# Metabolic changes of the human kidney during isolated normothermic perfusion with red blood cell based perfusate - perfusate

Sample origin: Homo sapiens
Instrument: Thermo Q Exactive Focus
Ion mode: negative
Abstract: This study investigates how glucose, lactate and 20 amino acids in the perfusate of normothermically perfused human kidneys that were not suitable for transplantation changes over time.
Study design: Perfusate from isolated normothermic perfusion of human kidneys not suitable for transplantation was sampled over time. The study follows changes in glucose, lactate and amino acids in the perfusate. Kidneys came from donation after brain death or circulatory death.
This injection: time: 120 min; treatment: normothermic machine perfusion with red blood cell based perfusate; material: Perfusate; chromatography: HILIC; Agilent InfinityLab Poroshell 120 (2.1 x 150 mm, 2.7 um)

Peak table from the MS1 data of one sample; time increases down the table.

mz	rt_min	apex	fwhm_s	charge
175.016	13.00	1.6e5	3	-
157.994	13.00	6.4e4	13	-
76.979	13.00	6.0e4	3	-
161.108	13.00	3.6e4	5	-
768.790	13.00	3.2e4	5	-
152.035	13.00	3.1e4	3	-
151.061	13.00	2.8e4	7	-
193.023	13.01	7.1e4	20	-
659.986	13.01	4.8e4	10	-
119.001	13.01	4.6e4	6	-
343.820	13.01	3.3e4	6	-
148.973	13.01	3.0e4	4	-
149.009	13.01	5.9e4	13	-
202.035	13.02	4.6e4	6	-
134.865	13.02	3.1e4	17	-
388.876	13.03	8.2e4	38	-
181.071	13.03	2.9e4	8	-
115.007	13.03	2.5e5	7	-
111.009	13.03	8.8e4	17	-
145.051	13.03	4.2e4	13	-
293.926	13.03	3.2e4	10	-
187.098	13.03	3.0e4	4	-
140.981	13.03	2.9e4	3	-
144.111	13.03	2.8e4	3	-
209.030	13.04	7.6e4	13	-
154.965	13.04	3.4e4	41	-
210.088	13.04	3.2e4	11	-
201.123	13.04	3.0e4	3	-
140.971	13.05	1.4e5	3	-
439.106	13.05	3.0e4	8	-
85.999	13.05	2.9e4	18	-
125.900	13.05	5.5e4	2	-
158.956	13.05	3.4e4	24	-
307.876	13.05	2.9e4	9	-
140.986	13.06	7.2e4	40	-
172.088	13.06	3.9e4	8	-
178.963	13.06	3.1e4	5	-
119.069	13.06	5.2e4	23	-
138.935	13.06	3.0e4	3	-
217.002	13.07	5.0e4	80	-
76.979	13.07	4.1e4	5	-
149.108	13.07	2.9e4	4	-
123.988	13.08	4.6e4	43	-
140.973	13.08	1.3e5	4	-
172.901	13.08	8.0e4	51	-
125.900	13.08	4.3e4	3	-
151.061	13.08	2.9e4	3	-
161.071	13.09	3.1e4	6	-
80.974	13.09	2.5e5	92	-
214.910	13.10	3.6e4	19	-
161.108	13.10	3.3e4	12	-
548.866	13.11	2.2e5	47	-
200.953	13.11	1.2e5	306	-
125.900	13.11	5.1e4	2	-
119.001	13.11	4.8e4	15	-
115.007	13.12	2.6e5	2	-
287.082	13.12	2.3e5	24	-
315.254	13.12	3.3e4	8	-
175.020	13.12	2.6e5	4	-
119.070	13.12	4.2e4	3	-
188.059	13.12	3.5e4	5	-
141.062	13.13	1.0e5	6	-
202.035	13.13	4.0e4	10	-
207.014	13.13	3.7e4	21	-
169.086	13.13	3.1e4	26	-
113.024	13.13	3.0e4	14	-
318.360	13.16	4.0e4	4	-
76.979	13.16	4.0e4	8	-
221.066	13.16	3.1e4	5	-
234.378	13.16	2.8e4	13	-
235.923	13.17	3.2e4	9	-
291.895	13.17	1.0e5	153	-
174.899	13.17	8.3e4	11	-
329.030	13.17	5.8e4	41	-
125.899	13.17	4.5e4	5	-
746.808	13.17	3.4e4	32	-
162.960	13.17	3.2e4	4	-
201.123	13.17	3.1e4	5	-
115.007	13.18	2.5e5	4	1
151.040	13.18	3.2e4	17	-
98.972	13.18	3.0e4	24	-
172.088	13.18	2.9e4	3	-
177.964	13.19	2.9e4	3	-
467.047	13.19	8.0e4	30	-
256.947	13.20	6.8e4	30	-
216.853	13.21	1.4e5	3	-
217.853	13.21	3.8e4	2	-
123.021	13.21	1.0e5	212	-
128.035	13.23	1.0e5	10	-
111.008	13.23	6.9e4	130	-
125.900	13.24	4.6e4	5	-
172.088	13.25	3.0e4	9	-
159.077	13.25	3.0e4	7	-
156.895	13.26	4.1e4	9	-
115.007	13.26	2.4e5	5	-
100.009	13.26	4.9e4	14	-
125.900	13.27	3.9e4	4	-
533.067	13.27	4.5e4	16	-
201.123	13.27	3.4e4	23	-
176.935	13.27	2.9e4	3	-
252.943	13.28	2.9e4	3	-
201.412	13.29	5.8e4	30	-
216.853	13.29	2.1e5	2	-
217.853	13.29	4.7e4	4	-
294.831	13.29	3.6e4	3	-
88.988	13.30	2.3e5	55	-
76.979	13.30	3.7e4	10	-
174.906	13.30	5.5e4	2	-
352.924	13.31	2.0e5	127	-
406.840	13.31	4.1e4	22	-
307.876	13.31	2.9e4	17	-
105.019	13.32	1.1e5	11	-
115.007	13.34	2.5e5	5	-
156.893	13.34	4.1e4	23	-
157.994	13.34	3.5e4	3	-
125.900	13.35	4.3e4	8	-
85.029	13.35	6.7e4	98	-
78.958	13.36	1.7e5	2	-
119.000	13.36	4.9e4	6	-
175.020	13.37	2.1e5	5	-
174.907	13.37	6.1e4	6	-
141.063	13.37	5.4e4	4	-
83.033	13.38	3.5e4	72	-
182.997	13.38	3.3e4	18	-
176.935	13.38	3.0e4	6	-
174.893	13.38	2.4e5	1	-
193.911	13.38	5.6e4	8	-
125.900	13.38	4.3e4	4	-
191.055	13.38	3.1e4	20	-
78.959	13.39	2.4e5	2	-
172.088	13.40	3.6e4	24	-
94.990	13.41	8.7e4	335	-
224.096	13.42	7.3e4	391	-
96.977	13.42	6.7e4	12	-
187.097	13.42	2.9e4	4	-
351.923	13.42	2.1e5	122	-
144.975	13.42	1.2e5	66	-
149.108	13.42	3.4e4	13	-
174.012	13.43	6.1e4	354	-
115.007	13.46	2.3e5	8	-
185.118	13.47	3.0e4	7	-
156.893	13.47	3.6e4	16	-
146.025	13.47	3.5e4	8	-
151.026	13.47	3.2e4	3	-
175.019	13.48	2.6e5	3	-
125.900	13.49	3.7e4	3	-
176.935	13.49	3.1e4	8	-
174.895	13.50	2.6e5	4	-
76.970	13.50	6.3e4	28	-
140.972	13.50	4.5e4	15	-
175.017	13.52	2.6e5	2	-
119.070	13.52	5.5e4	6	-
141.061	13.52	5.2e4	4	-
78.958	13.53	2.6e5	7	-
140.973	13.55	3.5e4	5	-
125.900	13.56	4.3e4	5	-
130.060	13.56	2.9e4	5	-
182.988	13.56	2.8e4	8	-
156.895	13.57	3.7e4	9	-
221.066	13.58	3.1e4	24	-
96.977	13.60	6.3e4	14	-
174.905	13.60	3.4e4	4	-
151.061	13.60	2.9e4	13	-
175.017	13.60	2.5e5	9	-
445.034	13.61	3.8e4	25	-
140.986	13.63	6.3e4	29	-
125.900	13.63	5.1e4	5	-
130.060	13.64	3.1e4	8	-
217.853	13.64	3.0e4	2	-
115.007	13.65	2.4e5	12	-
463.044	13.67	1.5e5	179	-
174.907	13.68	5.7e4	18	-
141.062	13.69	3.8e4	20	-
174.896	13.69	1.5e5	3	-
125.900	13.70	4.6e4	6	-
78.958	13.71	2.5e5	7	-
175.006	13.71	4.2e4	11	-
638.005	13.74	8.0e4	223	-
294.831	13.74	8.0e4	6	-
118.999	13.74	4.5e4	18	-
174.893	13.74	2.1e5	6	-
217.853	13.74	9.4e4	6	-
96.977	13.74	5.5e4	3	-
76.970	13.74	5.3e4	7	-
78.958	13.75	2.6e5	8	-
332.909	13.75	1.0e5	156	-
115.007	13.75	2.2e5	4	-
76.970	13.77	5.4e4	3	-
140.973	13.77	3.2e4	6	-
172.088	13.77	2.8e4	2	-
583.974	13.78	5.3e4	22	-
214.859	13.78	4.0e4	5	-
444.031	13.78	2.5e5	271	-
175.020	13.79	2.3e5	12	-
125.900	13.79	4.4e4	6	-
272.924	13.80	1.1e5	132	-
464.036	13.81	1.6e5	118	-
78.959	13.81	1.6e5	1	-
151.061	13.82	3.3e4	11	-
111.000	13.82	6.1e4	128	-
96.977	13.83	6.9e4	10	-
119.070	13.83	4.7e4	17	-
115.007	13.83	2.4e5	9	-
125.900	13.84	4.3e4	3	-
156.895	13.84	3.4e4	18	-
78.958	13.85	2.5e5	8	-
113.024	13.85	3.0e4	37	-
78.958	13.85	1.2e5	1	-
140.973	13.85	3.6e4	5	-
103.003	13.86	6.7e4	205	-
141.061	13.88	3.6e4	12	-
78.958	13.88	2.3e5	3	-
149.108	13.88	2.9e4	5	-
174.893	13.90	2.1e5	2	-
76.979	13.90	3.2e4	5	-
88.988	13.92	2.0e5	59	-
96.977	13.93	6.6e4	3	-
174.909	13.93	4.5e4	8	-
125.900	13.93	3.9e4	5	-
201.123	13.93	2.8e4	5	-
78.958	13.94	2.5e5	4	-
76.970	13.94	5.1e4	5	-
175.005	13.94	3.7e4	7	-
182.988	13.94	2.9e4	68	-
175.024	13.95	2.9e4	5	-
207.014	13.96	3.4e4	66	-
199.957	13.96	3.2e4	58	-
172.088	13.96	2.9e4	37	-
185.154	13.96	3.5e4	67	-
130.060	13.96	3.2e4	3	-
115.007	13.97	2.2e5	2	-
119.070	13.97	5.1e4	12	-
76.970	14.00	5.6e4	4	-
76.979	14.01	3.2e4	8	-
115.007	14.02	2.3e5	9	-
96.977	14.03	7.5e4	5	-
141.061	14.03	3.5e4	14	-
175.019	14.04	2.3e5	9	-
182.997	14.05	2.9e4	3	-
78.958	14.06	2.5e5	11	-
78.959	14.06	1.7e5	4	-
125.900	14.06	4.4e4	12	-
76.970	14.07	5.6e4	3	-
175.017	14.07	2.0e5	2	-
175.004	14.07	4.4e4	3	-
201.412	14.07	3.6e4	15	-
176.063	14.07	2.8e4	35	-
252.944	14.09	2.9e4	16	-
78.958	14.10	1.3e5	2	-
175.005	14.11	5.0e4	5	-
78.958	14.12	1.4e5	2	-
96.977	14.13	6.3e4	4	-
465.040	14.13	3.1e4	13	-
118.999	14.14	4.2e4	11	-
174.907	14.16	4.5e4	7	-
125.900	14.16	3.5e4	6	-
156.895	14.17	3.5e4	10	-
293.176	14.17	3.1e4	4	-
78.958	14.18	2.4e5	4	-
175.018	14.18	2.1e5	4	-
141.061	14.18	3.0e4	9	-
76.970	14.19	5.4e4	2	-
125.900	14.19	3.7e4	6	-
100.010	14.21	2.9e4	28	-
196.903	14.21	2.9e4	6	-
217.853	14.22	1.3e5	4	-
294.831	14.22	1.2e5	4	1
214.859	14.22	6.2e4	3	-
119.070	14.22	5.3e4	9	-
115.007	14.23	2.3e5	29	-
175.006	14.23	3.8e4	6	-
218.851	14.23	3.6e4	3	-
76.970	14.25	6.1e4	7	-
424.076	14.25	3.5e4	5	-
117.056	14.25	3.4e4	21	-
78.958	14.26	2.3e5	6	-
175.017	14.26	2.2e5	7	-
201.412	14.27	2.9e4	13	-
125.900	14.28	3.6e4	2	-
274.915	14.28	2.8e4	5	-
78.958	14.31	2.2e5	14	-
125.900	14.31	3.7e4	2	-
96.977	14.33	7.4e4	9	-
78.958	14.34	1.5e5	3	-
174.895	14.36	2.1e5	6	-
125.900	14.36	4.3e4	7	-
119.001	14.36	4.8e4	6	-
156.894	14.36	3.4e4	11	-
96.977	14.37	7.3e4	3	-
164.011	14.38	2.9e4	14	-
175.018	14.38	2.1e5	5	-
174.893	14.41	2.0e5	10	-
96.977	14.41	7.7e4	4	-
202.035	14.41	2.9e4	7	-
76.970	14.42	6.3e4	19	-
76.979	14.42	2.9e4	4	-
136.991	14.45	5.7e4	91	-
175.019	14.46	1.9e5	2	-
174.896	14.46	1.4e5	2	-
119.070	14.46	4.9e4	3	-
119.001	14.46	4.2e4	3	-
130.060	14.46	3.2e4	5	-
151.040	14.46	3.3e4	10	-
175.006	14.47	5.0e4	9	-
78.958	14.48	2.3e5	12	-
174.907	14.48	5.2e4	25	-
118.999	14.48	4.6e4	11	-
96.977	14.51	6.7e4	5	-
125.900	14.51	4.0e4	7	-
76.979	14.52	2.8e4	11	-
217.853	14.54	1.5e5	7	-
96.977	14.54	7.5e4	3	-
214.859	14.54	6.7e4	7	-
294.831	14.54	1.4e5	8	-
119.069	14.55	5.6e4	13	-
196.902	14.55	3.7e4	7	-
78.958	14.57	2.4e5	9	-
295.831	14.57	3.6e4	8	-
125.900	14.57	3.4e4	3	-
156.894	14.57	3.1e4	8	-
96.977	14.60	6.3e4	3	-
218.852	14.61	3.7e4	7	-
174.893	14.61	1.8e5	2	-
175.005	14.63	4.9e4	8	-
175.018	14.64	2.1e5	12	-
76.970	14.64	5.6e4	1	-
146.024	14.64	3.8e4	13	-
119.069	14.68	5.4e4	17	-
78.958	14.69	2.0e5	10	-
125.900	14.69	4.3e4	9	-
76.970	14.70	4.8e4	4	-
196.903	14.70	2.9e4	6	-
156.895	14.71	3.1e4	8	-
175.007	14.73	4.2e4	5	-
78.958	14.74	2.0e5	6	-
174.895	14.74	1.9e5	9	-
125.900	14.75	4.6e4	4	-
80.974	14.76	1.4e5	144	-
118.999	14.76	4.4e4	9	-
217.853	14.77	9.4e4	4	-
294.831	14.77	9.3e4	3	1
214.859	14.77	4.5e4	3	-
187.097	14.77	2.9e4	29	-
136.991	14.77	5.9e4	19	-
159.077	14.78	3.0e4	5	-
175.004	14.79	3.6e4	6	-
196.903	14.80	3.9e4	7	-
78.958	14.82	2.2e5	10	-
174.892	14.82	1.4e5	3	-
115.007	14.84	2.2e5	23	-
174.894	14.84	1.9e5	2	-
85.029	14.84	6.3e4	242	-
125.900	14.84	3.8e4	6	-
122.024	14.86	3.4e4	56	-
105.019	14.87	1.6e5	98	-
175.020	14.87	1.6e5	4	-
119.000	14.87	5.2e4	11	-
196.903	14.87	3.5e4	5	-
119.070	14.90	4.7e4	3	-
174.895	14.91	1.9e5	2	-
76.979	14.91	3.1e4	4	-
125.900	14.92	3.4e4	4	-
174.899	14.93	5.3e4	5	-
156.893	14.95	3.3e4	15	-
175.020	14.96	1.7e5	3	-
217.853	14.97	1.1e5	4	-
294.831	14.97	9.1e4	4	1
214.859	14.97	4.8e4	4	-
218.852	14.97	2.8e4	3	-
174.907	14.97	3.7e4	10	-
76.970	14.98	5.9e4	16	-
78.958	14.99	2.1e5	9	-
196.903	15.00	3.5e4	9	-
130.060	15.00	3.1e4	2	-
174.895	15.00	2.0e5	5	-
119.000	15.00	5.3e4	12	-
125.900	15.00	3.3e4	5	-
115.007	15.01	2.3e5	3	-
76.970	15.01	5.4e4	1	-
174.897	15.02	8.7e4	2	-
78.958	15.03	2.0e5	12	-
174.895	15.05	1.8e5	9	-
96.977	15.05	8.4e4	50	-
115.007	15.06	2.1e5	14	-
125.900	15.06	4.1e4	6	-
111.000	15.07	5.5e4	34	-
175.005	15.08	4.6e4	5	-
174.907	15.08	4.0e4	4	-
76.970	15.11	6.4e4	6	-
130.060	15.11	3.4e4	3	-
76.979	15.11	2.8e4	5	-
217.853	15.13	2.6e5	6	-
214.859	15.13	1.1e5	6	-
88.012	15.14	2.8e4	29	-
78.958	15.14	2.1e5	16	-
272.887	15.15	2.3e5	212	-
174.892	15.15	1.5e5	3	-
234.975	15.15	9.2e4	325	-
218.852	15.15	6.3e4	5	-
125.900	15.15	4.1e4	7	-
